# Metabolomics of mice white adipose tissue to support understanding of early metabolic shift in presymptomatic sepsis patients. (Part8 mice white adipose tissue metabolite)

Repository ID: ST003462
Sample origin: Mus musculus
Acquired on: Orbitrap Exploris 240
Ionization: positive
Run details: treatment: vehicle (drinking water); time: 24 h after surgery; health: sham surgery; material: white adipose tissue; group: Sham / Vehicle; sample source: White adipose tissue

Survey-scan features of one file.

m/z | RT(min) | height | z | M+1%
210.061 | 1.58 | 3.0e6 | 1 | 7
134.118 | 1.60 | 2.4e6 | 1 | 6
230.096 | 1.61 | 1.5e7 | 1 | 9
186.106 | 1.61 | 1.4e6 | 1 | 8
161.092 | 1.64 | 1.2e6 | 1 | 7
117.959 | 1.68 | 1.5e6 | - | -
248.113 | 1.73 | 1.1e6 | 1 | 11
74.096 | 1.74 | 1.6e6 | 1 | 6
203.150 | 1.75 | 1.9e6 | 1 | 8
72.081 | 1.80 | 1.5e6 | - | -
80.049 | 1.81 | 6.2e7 | 1 | 6
118.086 | 1.81 | 5.5e6 | 1 | 6
265.112 | 1.87 | 2.6e6 | 1 | 12
222.112 | 1.87 | 1.2e6 | - | -
198.209 | 1.88 | 7.2e6 | 2 | 26
325.043 | 1.88 | 1.4e6 | 1 | 10
224.128 | 1.90 | 8.2e6 | 1 | 13
274.187 | 1.91 | 1.6e6 | 1 | 12
81.053 | 1.92 | 1.3e6 | - | -
162.076 | 1.93 | 4.8e6 | 1 | 7
130.050 | 1.93 | 1.2e6 | 1 | 5
116.071 | 1.93 | 1.2e6 | 1 | 6
212.113 | 1.96 | 3.6e6 | 1 | 8
217.068 | 1.96 | 2.8e6 | 1 | 7
205.100 | 2.00 | 1.7e6 | 1 | 9
162.076 | 2.07 | 1.1e6 | 1 | 7
160.133 | 2.15 | 3.3e7 | 1 | 9
246.145 | 2.15 | 2.0e6 | 1 | 11
101.060 | 2.15 | 1.3e6 | 1 | 6
80.049 | 2.23 | 1.5e6 | - | -
150.058 | 2.33 | 3.4e6 | 1 | 6
133.032 | 2.33 | 1.1e6 | 1 | 6
204.123 | 2.46 | 1.5e6 | 1 | 9
308.091 | 2.47 | 1.7e7 | 1 | 11
130.050 | 2.62 | 1.2e6 | 1 | 6
112.051 | 3.32 | 3.5e6 | 1 | 4
244.093 | 3.32 | 2.0e6 | 1 | 10
117.959 | 3.70 | 1.7e6 | - | -
86.096 | 3.80 | 1.3e6 | - | -
132.102 | 3.84 | 2.5e6 | 1 | 7
86.096 | 3.84 | 2.4e6 | 1 | 5
116.107 | 3.84 | 2.1e6 | 1 | 6
95.153 | 4.01 | 1.3e6 | 1 | 5
142.165 | 4.02 | 1.9e7 | 1 | 6
96.159 | 4.02 | 9.9e6 | 1 | 5
141.158 | 4.03 | 2.6e6 | - | -
118.086 | 4.10 | 1.1e6 | - | -
117.959 | 4.12 | 1.4e6 | - | -
132.102 | 4.19 | 8.5e6 | 1 | 0
86.096 | 4.19 | 6.2e6 | 1 | 5
222.112 | 4.23 | 3.4e6 | 1 | 13
137.046 | 4.28 | 3.7e7 | 1 | 6
159.028 | 4.28 | 2.7e6 | 1 | 5
273.084 | 4.28 | 1.4e6 | 1 | 11
224.128 | 4.30 | 2.2e7 | 1 | 13
80.049 | 4.30 | 2.6e6 | 1 | 6
118.086 | 4.30 | 1.1e6 | - | -
117.959 | 4.31 | 1.4e6 | - | -
112.051 | 4.39 | 1.0e7 | 1 | 4
455.188 | 4.39 | 5.4e6 | - | -
228.098 | 4.39 | 1.1e6 | 1 | 9
182.081 | 4.41 | 5.4e6 | 1 | 9
165.055 | 4.41 | 2.4e6 | 1 | 10
136.076 | 4.41 | 1.1e6 | - | -
338.182 | 4.43 | 1.3e6 | 1 | 17
288.203 | 4.44 | 3.2e6 | 1 | 12
158.154 | 4.45 | 3.1e6 | 1 | 10
221.095 | 4.46 | 1.4e6 | 1 | 8
204.087 | 4.48 | 2.2e6 | 1 | 10
236.113 | 4.48 | 1.4e6 | 1 | 10
307.083 | 4.51 | 8.9e6 | 2 | 24
613.159 | 4.51 | 5.3e6 | 1 | 28
279.101 | 4.51 | 1.8e6 | - | -
202.180 | 4.52 | 4.6e7 | 1 | 12
261.144 | 4.53 | 3.2e6 | - | -
698.075 | 4.53 | 1.5e6 | - | -
697.908 | 4.54 | 1.4e6 | 3 | 100
153.041 | 4.55 | 2.9e6 | 1 | 6
260.160 | 4.59 | 1.4e6 | - | -
233.150 | 4.60 | 1.1e6 | 1 | 12
171.149 | 4.61 | 2.1e7 | 1 | 10
113.035 | 4.61 | 5.1e6 | 1 | 4
267.059 | 4.61 | 4.4e6 | 1 | 10
245.077 | 4.61 | 1.5e6 | - | -
332.075 | 4.65 | 2.9e6 | 1 | 11
260.160 | 4.68 | 2.7e6 | 1 | 11
204.087 | 4.69 | 1.2e6 | - | -
112.051 | 4.70 | 1.2e7 | 1 | 4
322.080 | 4.70 | 3.8e6 | - | -
123.055 | 4.72 | 1.1e8 | 1 | 6
80.049 | 4.72 | 1.2e6 | - | -
185.165 | 4.74 | 8.0e6 | 1 | 12
194.118 | 4.76 | 8.0e6 | 1 | 12
233.150 | 4.76 | 2.1e6 | 1 | 10
219.712 | 4.77 | 2.9e6 | 2 | 29
323.064 | 4.79 | 1.1e6 | 1 | 10
126.066 | 4.81 | 3.1e6 | 1 | 5
288.203 | 4.83 | 1.3e6 | 1 | 12
322.107 | 5.00 | 3.9e6 | 1 | 11
203.139 | 5.00 | 3.7e6 | 1 | 10
86.096 | 5.00 | 1.1e6 | - | -
222.112 | 5.00 | 1.1e6 | - | -
288.203 | 5.01 | 2.2e6 | 1 | 13
247.111 | 5.03 | 2.0e6 | 1 | 10
261.144 | 5.04 | 1.9e6 | 1 | 10
137.046 | 5.05 | 4.1e7 | 1 | 6
537.169 | 5.05 | 1.4e7 | 1 | 24
269.088 | 5.05 | 1.4e7 | 1 | 11
559.151 | 5.05 | 8.2e6 | 1 | 24
322.187 | 5.05 | 2.1e6 | 1 | 17
307.044 | 5.06 | 1.7e6 | 1 | 10
262.165 | 5.06 | 1.2e6 | - | -
291.070 | 5.07 | 4.7e6 | 1 | 11
362.086 | 5.07 | 1.5e6 | - | -
223.118 | 5.09 | 1.1e6 | 1 | 9
314.091 | 5.09 | 1.1e6 | 2 | 28
284.099 | 5.12 | 1.9e6 | 1 | 10
152.057 | 5.12 | 1.6e6 | - | -
271.075 | 5.13 | 1.6e6 | 1 | 12
203.139 | 5.14 | 2.8e6 | 1 | 10
151.096 | 5.15 | 4.2e6 | 1 | 6
89.060 | 5.15 | 1.4e6 | - | -
137.046 | 5.18 | 2.9e7 | 1 | 6
505.179 | 5.18 | 6.7e6 | 1 | 23
275.075 | 5.18 | 4.2e6 | 1 | 10
527.161 | 5.18 | 2.6e6 | - | -
253.093 | 5.18 | 2.5e6 | - | -
291.049 | 5.18 | 1.2e6 | - | -
152.056 | 5.21 | 2.1e6 | - | -
601.032 | 5.22 | 2.5e6 | 3 | 101
362.086 | 5.22 | 1.6e6 | 1 | 12
208.133 | 5.23 | 1.1e6 | 1 | 15
189.123 | 5.24 | 3.0e6 | 1 | 9
152.057 | 5.25 | 3.2e7 | 1 | 6
268.104 | 5.25 | 8.6e6 | 1 | 10
290.086 | 5.25 | 3.6e6 | 1 | 10
535.201 | 5.25 | 1.4e6 | - | -
253.118 | 5.30 | 1.1e6 | - | -
558.333 | 5.33 | 4.2e6 | 3 | 90
217.155 | 5.33 | 4.0e6 | 1 | 11
153.041 | 5.34 | 5.9e6 | 1 | 6
285.083 | 5.34 | 3.7e6 | 1 | 11
307.065 | 5.34 | 2.0e6 | 1 | 11
346.091 | 5.35 | 5.3e7 | 1 | 12
294.145 | 5.35 | 2.1e6 | 1 | 16
268.104 | 5.39 | 2.4e7 | 1 | 10
243.183 | 5.42 | 7.3e6 | 2 | 29
485.359 | 5.42 | 1.6e6 | 1 | 30
225.087 | 5.43 | 2.4e6 | 1 | 10
337.080 | 5.43 | 1.7e6 | - | -
260.160 | 5.43 | 1.5e6 | - | -
267.134 | 5.43 | 1.2e6 | 1 | 13
391.201 | 5.44 | 1.5e6 | 1 | 21
252.109 | 5.45 | 4.7e7 | 1 | 11
136.062 | 5.45 | 9.8e6 | 1 | 5
164.074 | 5.45 | 4.7e6 | 1 | 7
147.047 | 5.45 | 1.5e6 | - | -
104.053 | 5.45 | 1.3e6 | - | -
465.292 | 5.46 | 1.2e6 | 2 | 49
174.136 | 5.52 | 1.6e8 | 1 | 9
128.131 | 5.52 | 5.3e7 | 1 | 8
196.118 | 5.52 | 3.2e6 | 1 | 8
157.110 | 5.52 | 2.4e6 | 1 | 9
574.313 | 5.52 | 1.9e6 | - | -
274.061 | 5.52 | 1.4e6 | 1 | 12
401.185 | 5.52 | 1.3e6 | 1 | 12
643.275 | 5.52 | 1.2e6 | - | -
156.104 | 5.52 | 1.1e6 | - | -
265.079 | 5.53 | 1.2e7 | 1 | 11
173.130 | 5.53 | 9.8e6 | - | -
127.050 | 5.53 | 7.2e6 | 1 | 5
416.227 | 5.53 | 2.1e6 | 1 | 17
243.097 | 5.53 | 1.5e6 | - | -
507.170 | 5.53 | 1.3e6 | 1 | 23
322.187 | 5.55 | 2.5e6 | 1 | 17
166.086 | 5.56 | 2.3e7 | 1 | 10
373.281 | 5.56 | 1.5e6 | 1 | 17
120.081 | 5.57 | 1.4e7 | 1 | 8
399.193 | 5.57 | 1.1e6 | 2 | 35
249.127 | 5.58 | 2.3e6 | 1 | 11
359.104 | 5.62 | 3.3e6 | 1 | 12
243.183 | 5.63 | 1.1e7 | 2 | 28
485.359 | 5.63 | 1.8e6 | 1 | 28
316.212 | 5.64 | 1.7e6 | - | -
253.118 | 5.64 | 1.5e6 | - | -
302.196 | 5.65 | 2.2e6 | 1 | 16
295.129 | 5.65 | 1.2e6 | 1 | 15
281.150 | 5.67 | 1.8e6 | 1 | 15
195.123 | 5.68 | 1.4e7 | 1 | 9
317.210 | 5.68 | 6.5e6 | 3 | 50
475.312 | 5.68 | 2.4e6 | 2 | 48
89.060 | 5.68 | 1.6e6 | 1 | 5
133.086 | 5.68 | 1.4e6 | 1 | 7
219.134 | 5.69 | 1.9e6 | 1 | 8
203.139 | 5.73 | 1.2e6 | - | -
384.772 | 5.76 | 2.6e6 | 2 | 46
220.118 | 5.79 | 1.6e7 | 1 | 10
260.160 | 5.79 | 2.6e6 | 1 | 9
242.100 | 5.79 | 1.8e6 | 1 | 10
237.123 | 5.80 | 2.2e6 | 1 | 12
196.097 | 5.81 | 1.5e6 | 1 | 11
223.108 | 5.85 | 1.2e6 | - | -
203.139 | 5.86 | 4.0e6 | 1 | 9
115.039 | 5.87 | 2.0e6 | - | -
384.772 | 5.89 | 2.8e6 | 2 | 47
233.149 | 5.89 | 2.2e6 | 1 | 11
316.212 | 5.90 | 1.3e7 | 1 | 18
231.170 | 5.95 | 2.3e6 | 1 | 11
393.225 | 5.95 | 2.2e6 | 1 | 18
250.093 | 5.96 | 2.0e6 | - | -
414.235 | 5.96 | 1.6e6 | 1 | 19
243.134 | 5.98 | 2.0e6 | 1 | 12
261.144 | 5.98 | 1.3e6 | 1 | 10
203.139 | 5.99 | 4.3e6 | 1 | 10
86.096 | 5.99 | 1.5e6 | - | -
239.149 | 6.01 | 2.3e7 | 1 | 10
256.175 | 6.01 | 1.9e6 | 1 | 11
133.086 | 6.01 | 1.4e6 | - | -
538.810 | 6.02 | 2.0e6 | 2 | 57
523.805 | 6.02 | 1.4e6 | 2 | 53
247.129 | 6.02 | 1.4e6 | - | -
408.253 | 6.04 | 4.0e6 | 2 | 43
423.258 | 6.04 | 3.2e6 | 2 | 47
235.111 | 6.05 | 2.0e6 | 1 | 9
295.165 | 6.06 | 1.5e6 | 1 | 16
253.118 | 6.06 | 1.4e6 | - | -
606.877 | 6.07 | 1.5e6 | 2 | 69
705.847 | 6.07 | 1.3e6 | 2 | 71
300.199 | 6.09 | 2.1e6 | 2 | 34
609.848 | 6.09 | 1.2e6 | 2 | 61
599.390 | 6.11 | 1.3e6 | 1 | 35
231.170 | 6.12 | 3.6e6 | 1 | 11
601.330 | 6.13 | 1.1e6 | 2 | 63
146.118 | 6.14 | 4.3e6 | - | -
86.096 | 6.14 | 2.4e6 | - | -
263.142 | 6.14 | 1.8e6 | - | -
188.071 | 6.15 | 6.3e6 | - | -
205.097 | 6.15 | 3.9e6 | 1 | 13
159.065 | 6.15 | 3.2e6 | 1 | 8
414.236 | 6.15 | 1.5e6 | 3 | 66
295.165 | 6.16 | 1.1e6 | - | -
316.212 | 6.17 | 2.0e7 | 1 | 17
368.229 | 6.17 | 1.1e6 | 1 | 16
117.055 | 6.18 | 1.3e6 | - | -
237.123 | 6.19 | 2.8e6 | 1 | 13
267.134 | 6.19 | 2.6e6 | 1 | 13
410.719 | 6.19 | 1.1e6 | 2 | 38
146.118 | 6.21 | 1.0e7 | 1 | 8
155.154 | 6.21 | 7.4e6 | 1 | 10
86.096 | 6.21 | 4.3e6 | 1 | 5
636.874 | 6.21 | 1.2e6 | 3 | 60
639.211 | 6.21 | 1.2e6 | 3 | 80
300.200 | 6.22 | 1.2e7 | 1 | 9
283.175 | 6.22 | 1.1e7 | 1 | 13
599.390 | 6.22 | 1.9e6 | 1 | 34
300.700 | 6.22 | 1.3e6 | - | -
548.182 | 6.22 | 1.1e6 | - | -
263.142 | 6.25 | 1.1e6 | 1 | 11
217.155 | 6.26 | 2.3e6 | 1 | 11
261.127 | 6.26 | 1.9e6 | - | -
246.170 | 6.28 | 5.4e6 | 1 | 13
359.229 | 6.29 | 1.7e6 | 1 | 17
441.788 | 6.32 | 1.8e6 | 2 | 49
231.170 | 6.33 | 1.5e7 | 1 | 12
217.155 | 6.33 | 1.7e6 | - | -
513.249 | 6.33 | 1.5e6 | 2 | 54
253.152 | 6.33 | 1.4e6 | - | -
237.123 | 6.34 | 3.1e6 | - | -
130.159 | 6.35 | 2.4e6 | 1 | 9
569.976 | 6.35 | 1.1e6 | 3 | 92
114.091 | 6.36 | 6.1e6 | 1 | 6
597.355 | 6.36 | 2.5e6 | - | -
597.104 | 6.36 | 1.9e6 | 2 | 90
795.804 | 6.36 | 1.4e6 | 3 | 141
450.614 | 6.36 | 1.2e6 | 3 | 72
344.228 | 6.37 | 7.3e6 | 1 | 15
327.201 | 6.37 | 2.3e6 | 1 | 15
272.186 | 6.38 | 1.8e6 | - | -
265.155 | 6.38 | 1.7e6 | 1 | 15
574.649 | 6.40 | 1.1e6 | 3 | 96
149.074 | 6.42 | 6.2e6 | - | -
180.102 | 6.42 | 4.6e6 | 1 | 11
301.119 | 6.42 | 4.5e6 | 1 | 12
261.127 | 6.42 | 3.8e6 | 1 | 11
279.137 | 6.42 | 2.4e6 | - | -
120.081 | 6.42 | 1.6e6 | - | -
559.314 | 6.44 | 1.6e6 | 3 | 111
346.216 | 6.44 | 1.1e6 | 2 | 33
295.165 | 6.45 | 4.6e6 | 1 | 15
512.300 | 6.45 | 1.2e6 | 3 | 68
234.134 | 6.46 | 7.3e6 | 1 | 11
576.650 | 6.46 | 5.2e6 | 3 | 105
432.739 | 6.46 | 1.5e6 | 2 | 49
256.116 | 6.46 | 1.4e6 | - | -
432.990 | 6.46 | 1.3e6 | - | -
733.902 | 6.47 | 1.2e6 | 2 | 74
388.254 | 6.48 | 8.4e6 | 1 | 19
245.186 | 6.48 | 3.8e6 | 1 | 13
263.142 | 6.50 | 3.5e6 | 1 | 12
559.672 | 6.50 | 1.7e6 | 3 | 83
227.175 | 6.52 | 2.8e6 | 1 | 13
646.034 | 6.52 | 1.3e6 | 3 | 109
265.155 | 6.53 | 1.4e7 | 1 | 16
287.137 | 6.53 | 1.3e6 | - | -
387.260 | 6.53 | 1.1e6 | - | -
297.127 | 6.54 | 1.4e6 | - | -
791.398 | 6.54 | 1.1e6 | 2 | 57
304.166 | 6.57 | 2.0e6 | 1 | 17
432.281 | 6.58 | 4.4e6 | 1 | 19
329.150 | 6.58 | 1.4e6 | - | -
245.186 | 6.59 | 1.1e7 | 1 | 14
267.168 | 6.59 | 1.2e6 | - | -
336.192 | 6.60 | 1.2e6 | 1 | 18
476.307 | 6.66 | 4.3e6 | 1 | 23
373.245 | 6.66 | 1.5e6 | 1 | 18
328.223 | 6.66 | 1.4e6 | - | -
238.099 | 6.67 | 6.8e7 | 1 | 14
430.244 | 6.68 | 8.3e6 | 1 | 24
602.832 | 6.68 | 1.4e6 | 2 | 82
245.186 | 6.69 | 8.1e6 | 1 | 13
221.111 | 6.69 | 1.7e6 | - | -
686.158 | 6.69 | 1.4e6 | 2 | 46
217.155 | 6.69 | 1.1e6 | - | -
520.333 | 6.73 | 3.1e6 | 1 | 24
318.181 | 6.74 | 1.1e6 | - | -
591.314 | 6.76 | 1.3e6 | 1 | 37
279.170 | 6.77 | 5.7e6 | 1 | 17
564.360 | 6.78 | 2.5e6 | 1 | 22
249.127 | 6.80 | 3.0e6 | 1 | 10
401.276 | 6.80 | 1.7e6 | 1 | 18
489.766 | 6.80 | 1.3e6 | 2 | 54
330.239 | 6.80 | 1.2e6 | - | -
170.118 | 6.84 | 4.4e6 | 1 | 10
210.110 | 6.84 | 2.0e6 | - | -
608.386 | 6.84 | 1.3e6 | 1 | 31
279.170 | 6.85 | 8.1e6 | 1 | 16
342.239 | 6.86 | 1.2e6 | 1 | 24
734.071 | 6.87 | 4.7e6 | 3 | 119
172.133 | 6.87 | 2.7e6 | 1 | 8
683.378 | 6.87 | 1.6e6 | 2 | 63
226.141 | 6.87 | 1.4e6 | - | -
155.107 | 6.87 | 1.3e6 | - | -
763.082 | 6.88 | 1.3e6 | 3 | 124
159.065 | 6.90 | 5.5e6 | - | -
236.113 | 6.90 | 4.2e6 | - | -
267.132 | 6.90 | 2.2e6 | - | -
200.128 | 6.90 | 1.7e6 | - | -
217.107 | 6.92 | 1.3e7 | 1 | 11
173.081 | 6.92 | 1.3e6 | - | -
309.181 | 6.92 | 1.2e6 | - | -
680.819 | 6.92 | 1.2e6 | - | -
712.930 | 6.92 | 1.1e6 | - | -
245.186 | 6.93 | 7.2e6 | 1 | 14
313.155 | 6.93 | 1.6e6 | - | -
267.168 | 6.93 | 1.2e6 | - | -
502.786 | 6.94 | 1.1e6 | - | -
276.181 | 6.95 | 1.2e6 | - | -
626.596 | 6.97 | 4.0e6 | 2 | 40
626.345 | 6.97 | 3.0e6 | 2 | 82
834.791 | 6.97 | 1.8e6 | 3 | 142
708.731 | 6.99 | 1.6e6 | 2 | 51
826.852 | 7.00 | 6.9e6 | - | -
763.326 | 7.00 | 6.8e6 | - | -
826.935 | 7.00 | 6.8e6 | - | -
763.402 | 7.00 | 6.7e6 | - | -
763.479 | 7.00 | 6.2e6 | - | -
763.249 | 7.00 | 5.2e6 | - | -
826.769 | 7.00 | 5.1e6 | 3 | 88
763.173 | 7.00 | 4.9e6 | - | -
763.556 | 7.00 | 4.9e6 | - | -
826.686 | 7.00 | 4.5e6 | 3 | 120
901.928 | 7.00 | 3.3e6 | - | -
763.633 | 7.00 | 3.2e6 | - | -
827.185 | 7.00 | 3.1e6 | - | -
902.019 | 7.00 | 2.9e6 | - | -
902.111 | 7.00 | 2.8e6 | - | -
708.875 | 7.00 | 2.7e6 | - | -
901.837 | 7.00 | 2.6e6 | - | -
708.946 | 7.00 | 2.3e6 | - | -
902.201 | 7.00 | 2.2e6 | - | -
826.603 | 7.00 | 2.2e6 | - | -
709.018 | 7.00 | 2.0e6 | - | -
708.803 | 7.00 | 2.0e6 | - | -
763.096 | 7.00 | 2.0e6 | - | -
763.709 | 7.00 | 2.0e6 | - | -
827.268 | 7.00 | 2.0e6 | - | -
901.747 | 7.00 | 1.9e6 | - | -
902.292 | 7.00 | 1.7e6 | - | -
709.089 | 7.00 | 1.6e6 | - | -
344.255 | 7.00 | 1.4e6 | - | -
320.207 | 7.00 | 1.3e6 | - | -
902.383 | 7.00 | 1.2e6 | - | -
506.296 | 7.00 | 1.2e6 | 2 | 52
767.474 | 7.00 | 1.2e6 | - | -
831.345 | 7.00 | 1.1e6 | - | -
113.060 | 7.02 | 1.1e6 | - | -
277.158 | 7.04 | 1.5e6 | - | -
387.261 | 7.07 | 1.3e6 | - | -
378.239 | 7.07 | 1.1e6 | - | -
259.202 | 7.11 | 4.1e6 | 1 | 14
